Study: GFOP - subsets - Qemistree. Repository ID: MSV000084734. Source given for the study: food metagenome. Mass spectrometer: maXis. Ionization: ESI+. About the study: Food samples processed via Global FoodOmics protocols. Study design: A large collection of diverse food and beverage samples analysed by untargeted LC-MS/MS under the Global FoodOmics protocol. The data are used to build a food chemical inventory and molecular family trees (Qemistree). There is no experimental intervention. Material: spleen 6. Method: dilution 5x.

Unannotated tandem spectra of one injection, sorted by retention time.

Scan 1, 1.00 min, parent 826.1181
622.029 [100] 188.070 [24] 205.097 [16] 623.033 [13]

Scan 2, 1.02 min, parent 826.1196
622.030 [100] 188.070 [25] 205.096 [16] 623.033 [14]

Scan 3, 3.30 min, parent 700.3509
700.351 [100] 129.102 [86] 244.129 [46] 344.182 [43] 226.119 [38] 357.178 [15] 213.087 [15] 342.128 [10] 472.273 [9] 339.166 [8] 345.185 [7] 454.230 [7] 130.104 [7] 195.076 [7]

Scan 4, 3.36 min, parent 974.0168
974.016 [100] 413.167 [58] 431.177 [43] 342.130 [38] 240.134 [29] 758.431 [24] 360.142 [23] 758.933 [18] 414.170 [11] 670.305 [11] 638.866 [10] 169.097 [9] 599.264 [8] 432.182 [8]

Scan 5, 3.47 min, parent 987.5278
987.531 [100] 413.167 [53] 431.177 [43] 342.129 [34] 268.166 [27] 772.446 [24] 772.946 [20] 360.138 [20] 414.171 [12] 698.337 [12] 638.866 [11] 627.298 [10] 432.179 [10] 343.133 [9]

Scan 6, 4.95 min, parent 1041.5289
1041.529 [100] 230.113 [32] 934.735 [19] 934.477 [16] 1037.279 [11] 778.912 [10] 934.977 [10] 428.213 [10] 934.226 [10] 778.409 [9] 462.269 [6] 538.284 [6] 1037.531 [5] 935.235 [5]

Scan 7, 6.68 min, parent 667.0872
622.029 [100] 623.034 [22] 361.274 [13] 188.089 [8] 624.031 [7] 562.292 [6] 580.307 [5]

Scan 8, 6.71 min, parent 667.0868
622.030 [100] 497.201 [19] 623.033 [15] 479.186 [11] 361.270 [10] 298.055 [9] 231.043 [9] 498.194 [8] 536.283 [8] 590.292 [8] 358.240 [8] 265.031 [7] 540.002 [7] 540.248 [7]

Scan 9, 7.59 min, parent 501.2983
461.265 [100] 341.306 [44] 477.229 [22] 495.241 [17] 462.273 [13] 443.255 [12] 308.947 [11] 364.970 [8] 478.231 [8] 342.310 [8] 195.002 [7] 120.965 [7] 496.250 [6] 381.304 [6]

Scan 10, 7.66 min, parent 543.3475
487.281 [100] 104.107 [45] 341.305 [19] 506.360 [16] 146.982 [16] 488.284 [15] 543.343 [13] 513.810 [7] 184.073 [5] 507.363 [5] 342.310 [4] 514.310 [4]

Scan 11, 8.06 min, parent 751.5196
751.518 [100] 184.074 [8] 577.516 [2] 205.110 [2] 165.091 [2]

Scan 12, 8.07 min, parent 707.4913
707.493 [100] 184.073 [7]

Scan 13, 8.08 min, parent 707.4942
707.492 [100] 184.074 [11] 291.230 [1]

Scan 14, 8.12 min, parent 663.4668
663.468 [100] 622.037 [8] 184.071 [3] 291.229 [3] 273.135 [3]

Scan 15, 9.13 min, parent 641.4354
641.435 [100]

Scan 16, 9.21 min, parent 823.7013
423.346 [100] 184.074 [75] 424.348 [26] 185.076 [7]

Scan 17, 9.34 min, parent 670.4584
670.456 [100] 184.072 [10] 667.407 [7] 668.416 [7]

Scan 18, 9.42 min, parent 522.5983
522.598 [100] 184.072 [11] 381.331 [5] 264.274 [4] 520.578 [3]

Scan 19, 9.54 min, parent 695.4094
184.073 [100] 264.269 [53] 138.055 [44] 520.509 [20] 367.318 [20] 204.087 [18] 693.455 [16] 168.066 [13] 265.267 [13] 282.281 [12] 144.063 [10] 185.077 [10] 186.075 [9] 252.273 [8]

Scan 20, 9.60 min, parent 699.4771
384.327 [100] 401.353 [58] 699.474 [49] 665.599 [38] 385.333 [21] 184.074 [20] 402.355 [13] 339.291 [13] 264.270 [12] 138.055 [12] 355.299 [12] 666.600 [10] 265.273 [8] 168.069 [7]

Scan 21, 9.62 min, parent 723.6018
184.074 [100] 723.604 [93] 185.077 [11] 720.551 [8]

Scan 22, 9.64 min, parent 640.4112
640.410 [100] 617.407 [7] 184.078 [6] 617.908 [4]

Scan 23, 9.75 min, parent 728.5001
728.500 [100] 184.074 [80] 339.291 [18]

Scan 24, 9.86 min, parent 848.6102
184.073 [100] 250.253 [70] 506.496 [50] 264.268 [45] 665.550 [22] 196.073 [16] 507.497 [15] 185.079 [13] 488.492 [12] 268.263 [11] 666.549 [9] 282.282 [9] 830.590 [9] 845.625 [8]

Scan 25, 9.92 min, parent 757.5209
184.074 [100] 757.520 [84] 577.521 [7] 755.455 [6]

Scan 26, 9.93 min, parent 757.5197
184.073 [100] 757.519 [97] 755.462 [6] 577.518 [5] 185.077 [4]

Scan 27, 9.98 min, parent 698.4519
184.074 [100] 698.450 [30] 185.077 [5] 514.463 [5]

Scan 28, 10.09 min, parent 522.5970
522.600 [100] 264.269 [11] 184.071 [5] 520.584 [3] 381.336 [3]

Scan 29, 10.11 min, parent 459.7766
264.268 [100] 265.271 [24] 236.990 [14] 339.211 [13] 282.279 [12] 252.266 [10] 341.202 [10] 340.208 [7] 279.001 [7] 218.980 [7] 200.971 [6] 160.975 [6] 176.969 [6] 342.212 [5]

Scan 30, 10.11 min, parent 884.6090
884.609 [100] 184.075 [1] 264.268 [1] 520.508 [1] 882.103 [1] 882.602 [1]

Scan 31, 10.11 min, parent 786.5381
184.073 [100] 786.540 [54] 185.076 [4]

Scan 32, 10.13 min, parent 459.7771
264.268 [100] 265.271 [27] 339.211 [14] 236.990 [9] 279.000 [9] 160.975 [9] 341.203 [8] 252.271 [8] 282.280 [8] 202.038 [8] 85.027 [7] 178.966 [7] 255.007 [6] 202.965 [6]

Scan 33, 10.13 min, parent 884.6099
884.609 [100] 184.073 [1] 264.270 [1] 520.509 [1] 881.592 [1] 882.599 [1] 882.099 [1]

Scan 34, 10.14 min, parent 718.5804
184.073 [100] 538.519 [24] 556.532 [16] 539.522 [11] 282.281 [7] 557.535 [6] 718.571 [6] 300.289 [6] 318.301 [5] 520.509 [5]

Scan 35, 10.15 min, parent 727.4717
727.472 [100] 339.290 [19] 184.073 [17] 704.972 [7] 541.481 [6] 704.466 [5] 591.539 [5] 665.473 [5] 341.311 [4] 340.295 [4] 724.540 [4] 337.273 [3] 417.247 [2] 97.102 [2]

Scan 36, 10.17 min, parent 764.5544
184.074 [100] 577.522 [23] 578.527 [15] 175.133 [7] 115.075 [7] 117.089 [6] 625.531 [5] 185.077 [5] 125.001 [4]

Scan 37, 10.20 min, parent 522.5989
522.597 [100] 184.073 [9] 250.252 [6] 520.572 [5] 439.854 [2]

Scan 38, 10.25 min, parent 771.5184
184.073 [100] 771.516 [25] 361.276 [13] 185.075 [5]

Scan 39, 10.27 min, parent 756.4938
756.493 [100] 184.073 [36] 617.516 [6] 733.489 [4] 185.075 [3] 734.502 [2] 164.010 [2] 417.244 [2] 533.322 [2] 87.043 [2] 99.079 [2] 367.322 [2] 361.276 [2] 618.521 [2]

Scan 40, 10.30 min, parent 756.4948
756.494 [100] 184.073 [25] 734.493 [3] 733.487 [3] 733.989 [2] 475.285 [2] 617.539 [2] 754.542 [2] 591.376 [2] 87.045 [2] 577.518 [2] 261.167 [1] 164.008 [1] 367.323 [1]

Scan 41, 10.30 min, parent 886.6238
886.626 [100] 184.074 [1] 884.620 [1] 581.496 [1] 522.530 [1] 825.540 [1]

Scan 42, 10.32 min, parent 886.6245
886.625 [100] 184.074 [2] 884.631 [1] 410.477 [1] 581.495 [1] 723.555 [1] 582.495 [1]

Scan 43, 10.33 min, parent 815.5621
815.561 [100] 184.073 [78] 673.521 [16] 674.526 [8] 185.078 [7] 387.289 [5]

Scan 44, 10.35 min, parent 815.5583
815.562 [100] 184.073 [89] 673.520 [23] 674.522 [10] 185.076 [7] 387.288 [6]

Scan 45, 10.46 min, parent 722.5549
722.556 [100] 184.074 [7] 387.290 [1] 185.076 [1] 676.432 [1] 719.466 [1]

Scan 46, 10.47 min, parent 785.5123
785.514 [100] 184.073 [33] 722.555 [11] 264.270 [5] 723.554 [5] 762.516 [4] 763.010 [3] 87.044 [2] 533.331 [2] 185.075 [2] 417.246 [2] 591.374 [2] 265.267 [2] 164.008 [2]

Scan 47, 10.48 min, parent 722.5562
722.556 [100] 184.074 [6] 387.290 [1] 664.476 [1]

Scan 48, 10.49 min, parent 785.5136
785.514 [100] 184.074 [44] 722.557 [11] 723.562 [6] 264.269 [5] 645.485 [5] 164.008 [4] 762.511 [3] 724.562 [3] 763.016 [3] 603.538 [2] 646.491 [2] 744.470 [2] 417.256 [2]

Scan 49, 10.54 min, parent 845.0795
845.084 [100] 843.566 [8] 184.073 [6] 843.509 [4] 447.294 [2] 795.550 [2] 563.377 [1] 843.458 [1] 737.509 [1] 505.343 [1] 389.248 [1] 680.485 [1] 843.103 [1] 117.092 [1]

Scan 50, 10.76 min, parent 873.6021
873.604 [100] 563.382 [2] 621.414 [2] 184.075 [2] 447.297 [2] 157.119 [2] 843.565 [1] 505.337 [1] 736.575 [1] 389.255 [1] 679.459 [1] 622.430 [1] 390.252 [1] 737.495 [1]

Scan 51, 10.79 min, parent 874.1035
874.106 [100] 872.586 [8] 843.543 [2] 621.424 [2] 795.545 [1] 447.292 [1] 186.124 [1] 563.378 [1] 117.089 [1] 389.253 [1]

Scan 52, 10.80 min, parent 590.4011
590.401 [100] 532.481 [14] 587.548 [11] 117.092 [5] 588.545 [5] 533.477 [5]

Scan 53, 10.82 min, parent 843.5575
843.556 [100] 184.075 [3] 765.495 [2] 87.045 [2] 591.372 [2] 475.286 [2] 649.407 [2] 417.251 [2] 533.327 [2] 820.560 [2] 200.122 [1] 708.461 [1] 821.046 [1] 707.453 [1]

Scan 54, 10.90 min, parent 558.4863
558.487 [100] 282.279 [4]

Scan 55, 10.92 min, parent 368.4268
368.426 [100] 368.390 [92]

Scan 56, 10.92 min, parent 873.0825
873.080 [100] 417.248 [3] 591.373 [3] 475.289 [2] 649.409 [2] 850.566 [2] 200.125 [2] 533.335 [2] 707.456 [2] 870.609 [1] 258.161 [1] 849.578 [1] 650.425 [1] 823.544 [1]

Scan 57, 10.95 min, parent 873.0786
873.078 [100] 591.369 [2] 533.330 [2] 707.451 [2] 417.245 [2] 849.580 [2] 649.411 [1] 870.600 [1] 870.104 [1] 200.120 [1] 157.123 [1] 87.045 [1] 871.107 [1] 766.505 [1]

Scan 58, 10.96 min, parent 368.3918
368.427 [100] 368.397 [47]

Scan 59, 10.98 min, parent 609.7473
609.749 [100] 282.317 [6] 607.537 [4] 380.253 [3] 389.254 [3] 448.301 [2]

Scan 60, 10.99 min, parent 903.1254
903.125 [100] 901.597 [6] 505.338 [2] 737.507 [2] 563.378 [2] 184.072 [2] 331.211 [2] 621.422 [2] 680.464 [2] 679.465 [1] 622.422 [1] 117.092 [1] 99.078 [1] 215.146 [1]

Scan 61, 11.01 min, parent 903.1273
903.128 [100] 901.604 [11]

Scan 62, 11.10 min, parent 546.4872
546.486 [100] 184.074 [3] 262.260 [2]

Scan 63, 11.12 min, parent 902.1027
902.101 [100] 475.286 [2] 533.330 [2] 87.043 [2] 649.416 [2] 765.498 [2] 879.100 [2] 707.460 [1] 591.379 [1] 878.595 [1] 899.121 [1] 417.251 [1] 476.293 [1] 708.456 [1]

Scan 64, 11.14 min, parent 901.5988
901.600 [100] 533.327 [3] 475.290 [3] 417.248 [3] 707.468 [2] 899.106 [2] 591.377 [2] 87.043 [2] 649.398 [1] 649.438 [1] 878.587 [1] 765.500 [1] 879.087 [1] 157.122 [1]

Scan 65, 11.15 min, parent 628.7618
628.761 [100] 572.504 [3] 625.395 [3]

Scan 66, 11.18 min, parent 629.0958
629.093 [100] 409.265 [2] 505.350 [2] 409.769 [2] 467.309 [2]

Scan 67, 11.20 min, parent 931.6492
931.644 [100] 563.374 [3] 184.072 [2] 447.304 [2] 326.054 [2] 302.212 [2] 929.648 [2] 186.126 [2] 305.984 [2]

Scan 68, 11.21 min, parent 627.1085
624.037 [100] 624.382 [14] 625.042 [14] 447.297 [14] 623.027 [9] 625.317 [8] 625.281 [8] 438.290 [7] 351.223 [7] 625.390 [7] 505.326 [6] 542.019 [6]

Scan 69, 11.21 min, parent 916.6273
916.623 [100] 505.330 [5] 447.297 [5] 795.549 [4]

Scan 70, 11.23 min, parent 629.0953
629.094 [100] 438.287 [1] 505.332 [1] 621.431 [1] 409.269 [1] 625.900 [1] 525.355 [1]

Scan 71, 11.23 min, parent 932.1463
932.148 [100] 930.620 [57]

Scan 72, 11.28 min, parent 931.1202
931.121 [100] 649.416 [2] 707.448 [2] 87.046 [2] 765.488 [2] 359.205 [1] 533.320 [1] 200.121 [1] 99.080 [1] 115.074 [1] 591.372 [1] 475.287 [1] 823.530 [1] 157.124 [1]

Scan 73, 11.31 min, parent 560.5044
560.504 [100] 559.518 [6] 559.393 [4] 560.370 [2]

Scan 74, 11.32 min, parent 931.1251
931.121 [100] 591.367 [2] 87.043 [2] 533.336 [2] 928.648 [2] 475.298 [2] 649.414 [1] 417.246 [1] 707.453 [1] 184.077 [1] 766.492 [1] 765.494 [1] 200.125 [1] 908.626 [1]

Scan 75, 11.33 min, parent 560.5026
560.502 [100] 559.519 [17] 559.389 [4] 560.390 [4]

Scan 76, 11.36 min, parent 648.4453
648.441 [100] 560.507 [12] 561.511 [5]

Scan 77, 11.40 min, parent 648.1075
648.105 [100] 560.507 [7] 264.268 [7] 114.069 [4] 505.341 [3]

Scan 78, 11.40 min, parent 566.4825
264.270 [100] 265.272 [19] 282.275 [16] 202.040 [8] 214.034 [8] 563.507 [8] 252.265 [7] 566.477 [5] 228.054 [5] 186.022 [5] 184.025 [4] 563.362 [4]

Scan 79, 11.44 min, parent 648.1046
648.107 [100] 264.271 [2] 632.090 [2] 380.249 [2] 438.286 [1] 117.095 [1] 447.296 [1] 645.560 [1] 632.425 [1] 525.859 [1] 252.268 [1]

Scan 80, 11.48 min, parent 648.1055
648.105 [100] 264.268 [3] 632.761 [2] 496.329 [1] 157.102 [1] 475.285 [1] 586.513 [1] 380.255 [1] 632.090 [1] 438.294 [1] 452.286 [1] 409.265 [1] 389.253 [1] 447.291 [1]

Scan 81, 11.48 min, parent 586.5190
586.520 [100] 583.374 [4]

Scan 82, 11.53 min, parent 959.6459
959.641 [100] 957.162 [3] 707.461 [3] 591.368 [2] 206.143 [2] 157.125 [2] 823.546 [2] 157.100 [2]

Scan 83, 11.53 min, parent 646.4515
632.425 [100] 389.256 [51] 264.269 [45] 586.530 [44] 646.455 [41] 380.248 [39] 632.094 [38]

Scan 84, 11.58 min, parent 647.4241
647.424 [100] 632.425 [9] 632.092 [7]

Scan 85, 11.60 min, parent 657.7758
657.774 [100] 642.100 [5] 380.243 [3]

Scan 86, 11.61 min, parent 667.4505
667.451 [100] 667.790 [87] 666.774 [59] 667.109 [59] 667.706 [5]

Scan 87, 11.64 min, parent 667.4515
667.450 [100] 651.766 [5]

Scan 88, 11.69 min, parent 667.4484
667.450 [100] 651.436 [4] 651.756 [2] 417.247 [2] 652.106 [2] 467.817 [1] 438.288 [1] 87.045 [1]

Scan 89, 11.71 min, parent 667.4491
667.451 [100] 651.763 [3] 651.443 [2] 652.100 [2] 652.432 [1] 409.278 [1] 621.416 [1] 533.327 [1] 505.342 [1] 563.382 [1] 662.922 [1] 273.180 [1] 157.100 [1] 496.324 [1]

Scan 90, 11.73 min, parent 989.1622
989.163 [100] 986.188 [3] 707.453 [3] 591.370 [2] 417.245 [2] 823.539 [2] 986.698 [2]

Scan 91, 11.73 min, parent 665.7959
651.433 [100] 651.767 [59] 505.329 [37] 447.295 [36] 409.770 [34] 652.103 [34] 380.243 [31] 475.294 [27] 649.431 [27] 510.333 [26] 663.462 [25] 533.336 [24] 554.862 [24] 621.419 [24]
